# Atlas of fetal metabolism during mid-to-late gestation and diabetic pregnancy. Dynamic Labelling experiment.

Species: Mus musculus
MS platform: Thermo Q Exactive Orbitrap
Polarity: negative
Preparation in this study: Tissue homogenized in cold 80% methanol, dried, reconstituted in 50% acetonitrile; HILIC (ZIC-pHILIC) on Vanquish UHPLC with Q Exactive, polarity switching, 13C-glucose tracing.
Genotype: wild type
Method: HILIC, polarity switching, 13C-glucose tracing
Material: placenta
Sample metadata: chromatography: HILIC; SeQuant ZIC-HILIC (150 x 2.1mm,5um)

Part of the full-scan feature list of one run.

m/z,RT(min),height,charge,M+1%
228.069,12.73,1.2e4,-,-
292.891,12.79,1.2e5,-,-
220.935,12.79,8.1e4,-,-
166.061,12.79,2.2e4,-,-
136.942,12.79,2.1e4,-,-
116.932,12.79,1.0e4,-,-
355.097,12.84,2.3e4,-,-
236.921,12.84,1.7e4,-,-
172.928,12.84,1.7e4,-,-
166.046,12.84,1.7e4,-,-
171.999,12.84,1.2e4,-,-
103.998,12.84,1.0e4,-,-
194.939,12.90,8.4e4,-,-
380.861,12.90,3.6e4,-,-
297.917,12.90,2.1e4,-,-
254.906,12.90,1.5e4,-,-
111.044,12.90,1.4e4,-,-
195.938,12.90,1.0e4,-,-
234.932,12.95,2.7e4,-,-
258.903,12.95,2.1e4,-,-
218.910,12.95,9.8e3,-,-
354.903,12.95,9.4e3,-,-
214.939,12.95,9.3e3,-,-
98.951,12.95,8.4e3,-,-
156.954,13.01,5.5e4,-,-
122.032,13.01,1.1e4,-,-
154.952,13.01,1.1e4,-,-
357.883,13.06,1.4e4,-,-
110.939,13.06,1.1e4,-,-
97.028,13.06,1.0e4,-,-
458.838,13.11,1.5e4,-,-
167.943,13.11,1.4e4,-,-
216.921,13.11,1.4e4,-,-
359.891,13.11,9.2e3,-,-
286.911,13.17,6.2e4,-,-
420.854,13.17,3.1e4,-,-
166.046,13.17,1.9e4,-,-
154.940,13.17,1.2e4,-,-
238.900,13.17,1.1e4,-,-
383.983,13.17,1.1e4,-,-
